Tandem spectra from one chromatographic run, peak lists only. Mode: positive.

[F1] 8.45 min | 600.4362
{"mass_to_charge": [94.0663,139.1020,163.1520,173.1501,185.1352,189.1115,214.1568,228.1353,232.2007,235.0820,289.2320,301.7277,311.3357,317.2081,323.2563,329.1412,371.2433,423.3508,561.4269,590.0487,597.4344,598.4127], "intensity": [0.18,0.25,0.21,0.18,0.40,0.21,0.86,0.28,0.27,0.21,0.19,0.20,0.24,0.23,0.24,0.18,0.25,0.36,0.21,0.23,1.00,0.30]}

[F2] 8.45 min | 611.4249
{"mass_to_charge": [109.1024,117.1042,121.0881,123.0738,177.1156,199.1385,251.1914,272.1793,321.2585,359.7637,401.8312,405.3473,411.3610,423.3604,467.3727,471.3837,601.9451,608.3188,608.4778,609.2201,609.4328,611.4257], "intensity": [0.09,0.04,0.06,0.05,0.05,0.05,0.05,0.05,0.05,0.05,0.05,0.05,0.11,0.06,0.14,0.06,0.07,0.06,0.04,0.05,0.09,1.00]}

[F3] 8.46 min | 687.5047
{"mass_to_charge": [403.2488,429.0862,684.4808,684.9803,685.3030,685.4849,685.9827,687.5007], "intensity": [0.03,0.04,0.09,0.04,0.03,1.00,0.03,0.83]}

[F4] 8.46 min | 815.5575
{"mass_to_charge": [99.0423,133.0821,184.0697,227.2010,311.1421,481.3171,483.3633,541.3258,559.3461,568.5358,568.6243,576.0554,649.4502,811.3971,811.5486,811.6112,812.5712,812.6238,813.0729,813.5613,813.8069,815.5594], "intensity": [0.03,0.03,0.04,0.03,0.02,0.03,0.03,0.03,0.03,0.03,0.03,0.03,0.03,0.04,0.07,0.05,0.05,0.03,0.03,0.11,0.03,1.00]}

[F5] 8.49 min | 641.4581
{"mass_to_charge": [128.0822,157.1014,195.1178,197.0850,203.0490,271.1597,272.0443,303.2996,311.3508,339.3084,383.2254,480.7782,481.3169,493.3704,499.3722,598.7946,637.4525,637.9297,639.4120,639.4761,639.5315,641.4602], "intensity": [0.03,0.03,0.03,0.03,0.03,0.04,0.04,0.03,0.03,0.06,0.03,0.03,0.04,0.04,0.03,0.04,0.04,0.04,0.08,0.12,0.06,1.00]}

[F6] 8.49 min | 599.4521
{"mass_to_charge": [80.9487,81.0405,155.1138,200.1195,201.1670,249.2563,260.2487,261.1451,272.0717,327.7795,427.3023,455.3346,560.5079,581.0876,596.3693,596.4105,596.9146,597.2546,597.3883,597.4278,597.4830,599.4482], "intensity": [0.03,0.03,0.04,0.03,0.04,0.05,0.03,0.03,0.04,0.04,0.04,0.03,0.10,0.03,0.03,0.06,0.05,0.06,0.04,0.10,0.08,1.00]}

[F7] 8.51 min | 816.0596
{"mass_to_charge": [149.1279,157.0932,217.1032,245.2217,253.1415,396.3636,470.2987,487.2929,535.3163,614.9039,728.4802,733.1689,778.6044,792.1934,812.5550,813.0612,813.4773,813.5779,814.0757,814.3305,814.5530,816.0599], "intensity": [0.04,0.04,0.04,0.05,0.04,0.04,0.04,0.07,0.04,0.05,0.04,0.04,0.04,0.04,0.06,0.04,0.05,0.27,0.06,0.04,0.47,1.00]}

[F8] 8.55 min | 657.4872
{"mass_to_charge": [81.0684,229.1421,291.2039,314.2054,339.2852,340.2915,349.1976,369.1738,401.2270,403.2499,482.3018,539.3475,589.3128,604.5583,638.5999,653.5377,654.0973,654.4845,654.5372,655.4597,655.5284,657.4869], "intensity": [0.05,0.05,0.06,0.06,0.27,0.08,0.05,0.05,0.07,0.08,0.05,0.06,0.06,0.06,0.05,0.07,0.07,0.12,0.07,0.13,0.07,1.00]}

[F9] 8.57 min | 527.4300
{"mass_to_charge": [81.0680,106.0732,142.0779,151.1082,179.1061,183.0983,184.8912,191.1003,211.2104,217.8585,222.2170,274.2182,275.1589,341.1751,353.1946,373.2371,519.0917,523.9961,525.1884,525.3369,525.4210,527.4305], "intensity": [0.07,0.06,0.07,0.05,0.07,0.10,0.06,0.07,0.08,0.06,0.05,0.07,0.13,0.07,0.06,0.06,0.06,0.07,0.09,0.06,0.25,1.00]}

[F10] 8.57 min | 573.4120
{"mass_to_charge": [81.0336,113.0980,199.1531,204.1832,270.9657,280.9410,317.1693,318.1761,319.1826,319.2135,320.1939,326.2696,379.3185,431.0431,490.0164,540.8654,561.8907,570.4495,571.4002,571.4568,571.7027,573.4144], "intensity": [0.05,0.06,0.08,0.05,0.06,0.05,1.00,0.19,0.33,0.07,0.11,0.06,0.06,0.06,0.11,0.07,0.06,0.09,0.10,0.17,0.08,0.83]}

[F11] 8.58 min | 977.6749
{"mass_to_charge": [97.0979,241.0631,266.9917,295.2206,324.1301,341.2733,366.9895,463.3044,596.6535,645.5477,821.7869,826.3033,893.4240,937.1857,973.6309,973.6873,973.7246,974.6762,975.5602,975.6298,975.7322,977.6731], "intensity": [0.02,0.03,0.03,0.03,0.03,0.03,0.03,0.03,0.03,0.04,0.03,0.03,0.03,0.03,0.04,0.08,0.05,0.05,0.03,0.04,0.06,1.00]}

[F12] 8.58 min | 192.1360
{"mass_to_charge": [100.0756,119.0084,119.0482,133.1040,136.1093,176.1140,190.0947,192.1384], "intensity": [0.12,0.05,0.58,0.03,0.04,0.04,0.04,1.00]}

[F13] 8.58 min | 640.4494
{"mass_to_charge": [115.1130,137.0589,148.1028,155.0554,180.0923,205.1288,207.1290,214.1517,245.1595,262.1504,339.2876,383.2165,412.3664,455.4014,485.3500,546.4174,623.4809,637.4374,637.4729,638.4307,638.4805,640.4448], "intensity": [0.07,0.06,0.08,0.06,0.06,0.06,0.06,0.07,0.06,0.06,0.09,0.06,0.10,0.07,0.07,0.06,0.08,0.08,0.12,0.07,0.17,1.00]}

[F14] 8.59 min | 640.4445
{"mass_to_charge": [93.0749,163.1461,189.9595,197.1100,209.0764,243.1282,277.1768,333.1884,361.2006,399.2730,415.3790,416.2592,426.3850,583.3287,622.5383,624.5480,637.3857,637.4584,637.5360,637.9677,638.4600,640.4455], "intensity": [0.04,0.04,0.04,0.05,0.05,0.05,0.06,0.05,0.04,0.04,0.04,0.05,0.04,0.04,0.05,0.05,0.05,0.22,0.04,0.07,0.11,1.00]}

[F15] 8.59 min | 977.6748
{"mass_to_charge": [117.0901,218.0878,242.1549,247.1642,297.2388,302.8078,341.2009,532.0251,559.3973,574.4271,811.5895,901.5832,925.0944,970.5136,973.6250,973.6607,973.7209,974.6841,975.6390,975.6675,975.7365,977.6809], "intensity": [0.10,0.06,0.06,0.06,0.07,0.07,0.06,0.06,0.06,0.07,0.07,0.07,0.08,0.07,0.08,0.11,0.11,0.14,0.09,0.10,0.07,1.00]}

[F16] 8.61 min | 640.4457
{"mass_to_charge": [117.0955,133.0867,162.9023,173.1109,203.0497,214.1545,215.0326,232.1332,234.0686,284.8137,327.2821,369.2441,403.1023,411.3599,621.4359,624.5620,637.3094,637.4293,637.4752,638.4666,638.5055,640.4479], "intensity": [0.06,0.06,0.04,0.04,0.04,0.03,0.03,0.04,0.04,0.04,0.04,0.03,0.04,0.05,0.04,0.07,0.04,0.08,0.05,0.04,0.04,1.00]}

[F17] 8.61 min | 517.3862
{"mass_to_charge": [111.0793,123.1190,124.0392,170.0739,177.1605,191.9056,218.0916,233.1119,234.1177,235.1351,236.0344,248.0974,297.1369,323.2590,331.2182,459.2974,502.3716,515.2153,515.3828,515.4242,515.4726,517.3838], "intensity": [0.06,0.04,0.05,0.07,0.05,0.04,0.06,0.49,0.12,0.10,0.05,0.06,0.07,0.05,0.04,0.05,0.07,0.05,0.16,0.06,0.05,1.00]}

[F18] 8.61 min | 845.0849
{"mass_to_charge": [166.0992,193.1123,287.1456,309.2872,331.2255,349.2009,428.3943,508.2960,545.4432,675.5343,761.1446,833.1931,841.4442,841.5054,841.6463,842.5974,843.0592,843.1007,843.1574,843.5139,843.5698,845.0808], "intensity": [0.06,0.07,0.06,0.07,0.07,0.06,0.07,0.06,0.07,0.08,0.08,0.06,0.08,0.09,0.17,0.12,0.07,0.11,0.08,0.12,0.19,1.00]}

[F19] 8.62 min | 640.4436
{"mass_to_charge": [97.0967,117.0746,153.0955,183.1202,211.0915,269.0915,283.2607,293.1276,317.2173,441.2172,442.9128,467.4265,473.2353,561.3957,564.3903,637.4103,637.4569,637.4907,637.9636,638.3793,638.4875,640.4476], "intensity": [0.04,0.03,0.03,0.04,0.03,0.03,0.03,0.03,0.03,0.03,0.03,0.03,0.03,0.03,0.03,0.06,0.04,0.06,0.04,0.03,0.04,1.00]}

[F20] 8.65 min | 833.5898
{"mass_to_charge": [81.0301,116.0803,117.0909,175.1349,186.1220,215.1462,233.1670,244.1666,273.1881,291.2164,302.2101,418.2865,561.3632,829.5692,829.6136,830.5189,830.5729,830.6241,831.0776,831.4484,831.6252,833.5883], "intensity": [0.15,0.13,1.00,0.21,0.57,0.23,0.28,0.35,0.32,0.19,0.23,0.12,0.33,0.36,0.23,0.15,0.29,0.13,0.24,0.13,0.15,0.40]}

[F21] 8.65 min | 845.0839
{"mass_to_charge": [117.0896,253.2632,261.1811,283.2732,291.1931,326.2757,389.2560,400.1235,485.3499,531.3632,573.4058,599.4557,679.9758,834.0043,834.6042,841.5657,842.0908,842.5992,842.8833,843.0652,843.5734,845.0806], "intensity": [0.18,0.04,0.04,0.04,0.05,0.04,0.04,0.04,0.04,0.05,0.04,0.05,0.04,0.06,0.04,0.12,0.08,0.21,0.04,0.05,0.33,1.00]}

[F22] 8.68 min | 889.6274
{"mass_to_charge": [126.0648,149.0533,185.1285,210.0836,227.1956,248.2390,309.2801,495.3457,609.3667,661.4178,667.0109,826.7091,835.5550,843.5941,865.2744,879.8952,885.6070,885.6909,885.7481,886.6920,887.6380,889.6237], "intensity": [0.02,0.02,0.02,0.03,0.02,0.02,0.03,0.02,0.02,0.02,0.02,0.02,0.02,0.03,0.02,0.02,0.03,0.02,0.02,0.02,0.02,1.00]}

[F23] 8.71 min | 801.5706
{"mass_to_charge": [137.0940,228.2087,231.1600,236.1360,265.1592,308.0187,351.2158,367.2013,369.2410,497.3816,617.4480,635.4780,724.9792,781.5634,797.5432,797.6207,798.6191,799.4858,799.5452,799.6193,800.0210,801.5727], "intensity": [0.04,0.03,0.03,0.03,0.03,0.03,0.04,0.03,0.05,0.04,0.04,0.04,0.03,0.03,0.04,0.03,0.03,0.04,0.06,0.06,0.05,1.00]}

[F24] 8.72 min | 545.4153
{"mass_to_charge": [85.0336,98.9830,123.1186,133.0828,137.0561,140.9836,161.0936,187.1462,211.1466,219.2133,241.0087,242.8514,261.1417,276.1644,325.3133,380.2470,387.3659,474.0063,494.0013,542.3736,542.4520,545.4185], "intensity": [0.14,0.09,0.09,0.07,0.08,0.09,0.08,0.07,0.06,0.07,0.08,0.06,0.25,0.09,0.08,0.09,0.07,0.10,0.08,0.09,0.07,1.00]}

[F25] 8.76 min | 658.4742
{"mass_to_charge": [81.0363,115.1088,117.0937,173.1561,214.1550,243.1775,293.1967,301.2139,301.2410,331.2420,383.2507,401.2291,405.2239,411.3596,429.3219,489.3444,503.3633,586.4886,655.4699,655.5096,656.4625,656.5156], "intensity": [0.18,0.23,0.44,0.24,0.36,0.22,0.20,0.18,0.22,0.27,0.20,0.26,0.24,1.00,0.22,0.21,0.22,0.19,0.45,0.55,0.18,0.23]}

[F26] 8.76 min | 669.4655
{"mass_to_charge": [89.0568,107.0705,117.0882,121.1027,135.0404,175.1291,177.1118,195.1000,214.1551,233.1837,253.1391,265.1315,275.2188,284.8141,383.2345,448.3923,574.4202,666.5494,667.4491,667.5016,667.9601,669.4668], "intensity": [0.05,0.04,0.07,0.07,0.04,0.04,0.09,0.04,0.07,0.06,0.04,0.04,0.04,0.05,0.06,0.06,0.04,0.06,0.08,0.12,0.05,1.00]}

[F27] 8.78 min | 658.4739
{"mass_to_charge": [81.0310,101.1003,115.1123,117.0924,173.1540,177.1130,178.1131,185.1359,214.1562,234.1724,272.7443,301.2190,401.2267,411.3616,412.3626,430.3009,487.3192,543.3794,571.2228,655.4712,655.5092,656.4690], "intensity": [0.74,0.43,1.00,0.40,0.65,0.36,0.24,0.44,0.98,0.24,0.35,0.26,0.29,0.74,0.35,0.33,0.24,0.38,0.29,0.45,0.49,0.25]}

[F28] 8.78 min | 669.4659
{"mass_to_charge": [125.0526,185.1331,243.1714,284.8155,305.2184,329.2125,330.7383,339.8941,371.2306,383.2627,384.2438,411.3712,447.3235,453.3800,548.4940,601.7587,605.4624,606.4120,666.4517,666.4998,667.4872,669.4661], "intensity": [0.03,0.04,0.04,0.03,0.03,0.04,0.04,0.04,0.03,0.05,0.04,0.04,0.07,0.03,0.04,0.04,0.03,0.03,0.06,0.08,0.17,1.00]}

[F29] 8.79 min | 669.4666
{"mass_to_charge": [133.0842,151.1087,159.1302,183.1310,221.1337,223.0683,273.1098,308.2245,388.7765,417.2229,430.3260,435.2602,491.3742,505.3424,562.3709,616.8635,665.6771,666.4796,667.4546,667.4967,667.5640,669.4630], "intensity": [0.04,0.05,0.06,0.05,0.06,0.05,0.05,0.05,0.06,0.05,0.05,0.05,0.05,0.05,0.05,0.04,0.04,0.07,0.12,0.14,0.06,1.00]}

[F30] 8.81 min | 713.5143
{"mass_to_charge": [121.0990,221.1468,224.1519,250.1901,263.2185,294.2027,312.2838,323.7389,328.2614,413.7886,508.6726,513.2098,513.3517,530.3748,547.4371,617.9150,697.5181,710.4888,710.5330,711.5075,711.5704,713.5157], "intensity": [0.02,0.02,0.02,0.02,0.02,0.02,0.02,0.02,0.02,0.02,0.02,0.02,0.03,0.02,0.02,0.02,0.02,0.03,0.05,0.05,0.09,1.00]}

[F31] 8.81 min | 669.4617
{"mass_to_charge": [97.0630,101.0946,133.0814,148.1193,177.1064,181.1918,185.1161,199.1709,201.1738,215.1273,361.2578,385.2972,448.3065,505.3314,562.1557,610.7397,631.4581,666.4962,666.9627,666.9962,667.4853,669.4675], "intensity": [0.11,0.06,0.06,0.07,0.06,0.06,0.06,0.08,0.07,0.06,0.07,0.07,0.09,0.09,0.07,0.08,0.07,0.14,0.07,0.07,0.31,1.00]}

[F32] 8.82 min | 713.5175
{"mass_to_charge": [117.0905,121.0623,227.1976,469.3261,513.3385,620.7565,694.5908,710.4851,711.5164,713.5173], "intensity": [0.01,0.01,0.01,0.01,0.01,0.01,0.01,0.01,0.01,1.00]}

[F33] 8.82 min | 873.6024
{"mass_to_charge": [175.1304,212.0947,227.1020,232.1855,273.1853,283.2613,332.1628,365.9096,563.4047,582.3773,697.5592,711.4272,848.6490,867.2416,869.6230,870.1021,870.6442,871.1086,871.2953,871.6292,872.0916,873.6025], "intensity": [0.04,0.04,0.04,0.04,0.04,0.04,0.04,0.05,0.04,0.03,0.04,0.04,0.04,0.04,0.04,0.06,0.06,0.12,0.04,0.21,0.07,1.00]}

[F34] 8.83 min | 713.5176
{"mass_to_charge": [309.2784,513.3447,710.4831,710.5749,711.5010,713.5170], "intensity": [0.01,0.01,0.01,0.01,0.01,1.00]}

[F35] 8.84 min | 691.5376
{"mass_to_charge": [99.0820,123.1165,124.0877,177.0887,185.9425,190.9045,227.2021,228.2054,261.2162,301.2149,330.1545,358.8058,359.1451,361.2290,406.2628,435.2766,621.4283,633.4338,688.1144,688.5340,689.4608,689.5130], "intensity": [0.06,0.08,0.06,0.08,0.06,0.27,1.00,0.28,0.06,0.07,0.06,0.07,0.06,0.08,0.07,0.09,0.06,0.08,0.07,0.22,0.07,0.15]}

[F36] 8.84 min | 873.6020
{"mass_to_charge": [117.0680,143.0558,186.1196,233.1665,234.1853,291.2105,309.2339,331.2260,335.1427,367.2795,437.2829,443.2870,451.2279,504.3159,702.5452,848.8937,863.7540,866.1752,870.6357,871.1124,871.6271,873.6041], "intensity": [0.03,0.03,0.05,0.03,0.03,0.04,0.04,0.03,0.03,0.04,0.04,0.03,0.03,0.04,0.03,0.04,0.04,0.03,0.06,0.06,0.09,1.00]}

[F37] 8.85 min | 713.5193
{"mass_to_charge": [85.1017,117.0860,211.1238,221.1550,242.2606,255.1210,325.2855,340.2687,465.7891,477.2621,513.3460,514.3408,545.3903,559.3723,588.2922,681.0227,686.9872,709.5794,710.5070,711.5306,712.0017,713.5173], "intensity": [0.01,0.01,0.01,0.01,0.01,0.01,0.01,0.01,0.01,0.01,0.01,0.01,0.01,0.01,0.01,0.01,0.01,0.01,0.01,0.02,0.01,1.00]}

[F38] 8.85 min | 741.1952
{"mass_to_charge": [149.0451,221.0826,225.0437,239.0976,281.0545,282.0456,299.0615,300.0635,301.0607,344.9772,355.0603,356.0733,359.0281,360.0293,415.0398,429.0877,503.1082,504.1000,505.1096,560.6323,738.4943,739.5316], "intensity": [0.22,0.16,0.32,0.26,0.45,0.18,1.00,0.70,0.17,0.16,0.27,0.24,0.23,0.22,0.22,0.24,0.47,0.47,0.25,0.16,0.18,0.18]}

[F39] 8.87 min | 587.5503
{"mass_to_charge": [117.0946,125.9903,127.1099,155.0879,214.9768,225.1180,280.2905,291.2231,309.9459,328.1817,331.9517,363.0579,396.9672,411.3589,419.0667,475.1826,531.2349,558.0143,584.4273,585.4586,586.0455,587.5521], "intensity": [0.06,0.05,0.05,0.05,0.04,0.05,0.07,0.06,0.04,0.06,0.05,0.06,0.05,0.11,0.05,0.09,0.04,0.16,0.05,0.22,0.26,1.00]}

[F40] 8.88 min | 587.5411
{"mass_to_charge": [82.9425,83.0201,89.0584,139.0373,211.0941,211.1328,214.0939,242.9211,245.9864,254.1272,268.9494,272.1943,285.1940,375.9599,481.3168,501.2751,558.0200,584.4579,585.0905,585.4347,585.4700,587.5486], "intensity": [0.05,0.06,0.06,0.07,0.07,0.05,0.05,0.05,0.05,0.06,0.06,0.07,0.05,0.05,0.06,0.05,0.22,0.14,0.09,0.06,0.15,1.00]}

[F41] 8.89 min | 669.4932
{"mass_to_charge": [117.0884,175.1349,177.1112,181.0895,189.1589,191.1184,198.1586,215.1454,243.1714,250.1826,258.2311,271.1479,334.0730,393.2372,395.4053,414.2466,416.3197,666.4557,666.6740,667.4794,667.6372,669.4919], "intensity": [0.01,0.01,0.01,0.01,0.01,0.01,0.01,0.01,0.01,0.01,0.01,0.01,0.01,0.01,0.01,0.01,0.01,0.02,0.01,0.04,0.01,1.00]}

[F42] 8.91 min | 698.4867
{"mass_to_charge": [115.0724,117.0911,168.1150,190.8947,248.1551,251.1804,261.0827,272.1945,309.2875,355.0002,381.3244,415.3716,453.0092,475.3188,475.8489,487.3347,505.3687,695.5401,696.0065,696.4998,696.6482,698.4870], "intensity": [0.09,0.09,0.09,0.13,0.09,0.10,0.08,0.09,0.07,0.07,0.12,0.10,0.09,0.07,0.07,0.07,0.08,0.23,0.07,0.51,0.09,1.00]}

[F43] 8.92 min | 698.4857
{"mass_to_charge": [89.0578,109.0996,117.0909,127.0854,164.0713,178.0569,187.1509,190.9004,217.1060,233.1760,265.1756,277.2128,283.1707,297.2280,297.7212,311.1730,331.2299,401.3610,417.2258,695.4811,696.5054,698.4875], "intensity": [0.05,0.03,0.05,0.03,0.04,0.03,0.03,0.04,0.04,0.03,0.03,0.03,0.03,0.04,0.03,0.03,0.03,0.03,0.04,0.04,0.31,1.00]}

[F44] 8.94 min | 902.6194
{"mass_to_charge": [139.0439,139.1500,215.1485,217.1108,228.2040,236.2336,249.1213,255.2299,283.2654,301.1602,305.1783,553.6546,617.7036,744.8533,810.6592,883.6183,899.1323,899.6215,899.7239,900.6324,901.0515,902.6180], "intensity": [0.12,0.08,0.12,0.11,0.08,0.08,0.11,0.14,0.08,0.13,0.09,0.09,0.12,0.08,0.09,0.11,0.09,0.09,0.10,0.14,0.08,1.00]}

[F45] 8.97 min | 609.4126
{"mass_to_charge": [89.0595,99.1140,137.0988,165.0856,195.1417,243.2118,249.2637,277.1722,305.2199,353.1956,411.3516,424.3814,441.2242,540.3961,588.5338,589.5396,606.3964,606.4255,607.3906,607.4462,607.5616,609.4111], "intensity": [0.08,0.11,0.08,0.10,0.08,0.17,0.08,0.08,0.13,0.08,0.08,0.11,0.08,0.09,0.37,0.33,0.12,0.14,0.11,0.12,0.10,1.00]}

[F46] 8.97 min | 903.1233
{"mass_to_charge": [81.0316,99.0835,117.0886,158.0217,175.1470,227.1676,302.1944,349.1986,504.3295,696.9203,699.9966,735.4947,742.4530,757.5255,835.0257,868.5791,899.1048,899.6417,900.7045,901.3369,901.6138,903.1261], "intensity": [0.10,0.04,0.10,0.05,0.04,0.05,0.05,0.04,0.04,0.06,0.06,0.06,0.05,0.05,0.05,0.05,0.05,0.05,0.08,0.05,0.22,1.00]}

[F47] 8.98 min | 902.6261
{"mass_to_charge": [101.0619,111.1144,138.1087,163.0731,175.1217,273.1790,293.2062,305.1644,307.1513,331.2109,392.9654,679.4661,685.5746,731.3900,816.5363,899.7228,900.1319,900.3996,900.6373,900.7405,901.1027,902.6243], "intensity": [0.07,0.06,0.06,0.05,0.05,0.06,0.05,0.06,0.06,0.06,0.05,0.08,0.06,0.05,0.07,0.05,0.07,0.07,0.33,0.08,0.07,1.00]}

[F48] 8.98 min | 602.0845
{"mass_to_charge": [129.0372,186.1214,223.1550,233.1725,267.1748,302.2072,317.1823,371.2363,411.3610,412.3664,413.3720,438.2780,599.3915,599.4733,600.4946], "intensity": [0.04,0.10,0.03,0.04,0.03,0.04,0.04,0.04,1.00,0.40,0.08,0.03,0.03,0.09,0.04]}

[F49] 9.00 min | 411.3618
{"mass_to_charge": [81.0701,105.0700,106.0787,163.1432,177.1640,189.1274,246.0842,252.1846,257.0414,258.0735,283.1223,296.8986,326.2242,353.3395,392.3487,394.2481,395.4173,396.4160,397.4265,409.2051,409.2552,411.3638], "intensity": [0.12,0.08,0.11,0.07,0.06,0.05,0.08,0.07,0.08,0.06,0.09,0.05,0.05,0.07,0.06,0.08,0.06,0.13,0.07,0.13,0.06,1.00]}

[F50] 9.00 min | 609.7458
{"mass_to_charge": [140.0841,174.0678,175.1235,175.1474,185.1334,225.0307,276.0678,279.2471,282.1544,307.1576,316.2133,340.3115,390.3721,513.9181,525.3719,545.2557,583.3949,588.5344,607.3719,607.4780,607.7003,609.7469], "intensity": [0.06,0.07,0.08,0.06,0.06,0.06,0.07,0.07,0.07,0.11,0.07,0.06,0.07,0.07,0.06,0.06,0.06,0.08,0.08,0.09,0.06,1.00]}

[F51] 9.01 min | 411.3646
{"mass_to_charge": [123.1148,125.0200,137.0964,147.1213,151.1082,155.0851,159.0976,161.1338,171.1015,183.1207,186.1311,211.1459,221.1211,267.0869,303.2759,313.2927,339.8169,391.0888,393.3524,397.4191,409.2707,411.3603], "intensity": [0.04,0.05,0.06,0.06,0.06,0.04,0.04,0.04,0.05,0.05,0.04,0.06,0.05,0.06,0.08,0.06,0.05,0.05,0.09,0.05,0.07,1.00]}

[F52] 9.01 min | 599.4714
{"mass_to_charge": [117.0959,225.1124,317.1791,411.3617,412.3626,429.2839,585.4131,597.4396], "intensity": [0.03,0.03,0.05,1.00,0.18,0.04,0.04,0.05]}

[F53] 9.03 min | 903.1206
{"mass_to_charge": [86.0940,87.0500,101.0588,271.1550,305.1545,338.3778,409.2897,553.2417,643.4230,657.4704,728.1356,757.7947,779.7720,799.6413,871.8459,893.9372,898.6326,899.6488,900.2650,900.6583,901.4763,903.1205], "intensity": [0.06,0.07,0.06,0.06,0.06,0.07,0.10,0.08,0.07,0.06,0.07,0.09,0.07,0.07,0.08,0.08,0.07,0.09,0.07,0.11,0.08,1.00]}

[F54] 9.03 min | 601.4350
{"mass_to_charge": [157.1202,213.0101,215.1451,227.8068,244.1611,245.1454,248.1626,305.1955,317.1741,319.2032,371.2385,380.2417,409.2698,411.3219,411.3663,412.3646,413.3696,496.8247,533.9000,583.3966,599.4831,601.4385], "intensity": [0.09,0.10,0.11,0.22,0.09,0.08,0.09,0.08,0.46,0.16,0.09,0.10,0.12,0.10,1.00,0.35,0.14,0.08,0.08,0.10,0.47,0.64]}

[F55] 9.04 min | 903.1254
{"mass_to_charge": [117.0861,150.0733,157.1198,169.0643,175.1302,189.1627,241.0681,279.1854,295.1917,335.0188,358.9659,419.3009,536.6714,619.4338,831.4651,834.8166,899.2020,899.6414,900.6375,901.1454,901.6107,903.1303], "intensity": [0.07,0.07,0.08,0.07,0.12,0.07,0.07,0.07,0.06,0.09,0.07,0.08,0.07,0.07,0.07,0.07,0.08,0.16,0.18,0.08,0.44,1.00]}

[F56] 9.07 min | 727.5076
{"mass_to_charge": [107.0734,117.0907,211.0885,251.0700,297.2397,311.1445,372.2539,375.1130,409.8939,411.2998,417.2906,435.2494,491.8324,585.4753,649.6288,677.4535,685.4249,724.5354,725.0314,725.5344,725.5708,727.5178], "intensity": [0.08,0.11,0.08,0.08,0.09,0.09,0.08,0.09,0.11,0.07,0.09,0.08,0.09,0.08,0.08,0.10,0.08,0.20,0.18,0.19,0.13,1.00]}

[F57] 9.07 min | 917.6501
{"mass_to_charge": [99.0743,243.1700,255.2138,292.2199,293.1435,321.9326,351.1774,427.2944,477.9924,482.7063,529.3026,547.3124,593.4382,678.7073,699.5226,799.5500,803.2165,807.9896,913.5885,913.7010,915.6051,917.6507], "intensity": [0.04,0.04,0.04,0.04,0.05,0.08,0.04,0.04,0.05,0.04,0.03,0.04,0.05,0.04,0.04,0.05,0.04,0.04,0.06,0.05,0.05,1.00]}

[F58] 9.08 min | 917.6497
{"mass_to_charge": [115.0648,159.1469,185.0402,227.2107,255.9439,301.1790,307.1574,416.9993,486.3256,616.4241,637.4637,643.4582,649.4664,717.4963,837.0739,907.6369,911.0176,911.6316,913.6190,915.6335,915.6960,917.6564], "intensity": [0.04,0.03,0.04,0.08,0.03,0.08,0.03,0.04,0.04,0.04,0.04,0.04,0.04,0.06,0.04,0.04,0.07,0.04,0.04,0.04,0.04,1.00]}

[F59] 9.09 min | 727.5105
{"mass_to_charge": [99.0790,115.1127,159.1371,175.1360,185.8912,188.0448,201.0925,243.1780,273.1820,309.1173,310.2584,377.2194,456.3412,475.3017,495.3984,555.2098,629.4359,661.5227,724.5436,724.9741,725.5132,727.5109], "intensity": [0.05,0.04,0.06,0.05,0.05,0.04,0.05,0.04,0.05,0.04,0.05,0.04,0.04,0.04,0.04,0.04,0.05,0.04,0.05,0.04,0.14,1.00]}

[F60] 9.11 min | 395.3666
{"mass_to_charge": [81.0708,83.0787,84.0800,98.9845,120.1010,133.1027,139.1511,145.1030,147.1154,149.1325,157.1011,159.1169,175.1502,207.2134,227.1732,228.1935,241.1921,353.3288,356.8285,393.1804,393.2674,395.3678], "intensity": [0.08,0.03,0.03,0.03,0.03,0.03,0.03,0.07,0.06,0.05,0.03,0.07,0.03,0.06,0.04,0.03,0.04,0.03,0.03,0.03,0.04,1.00]}
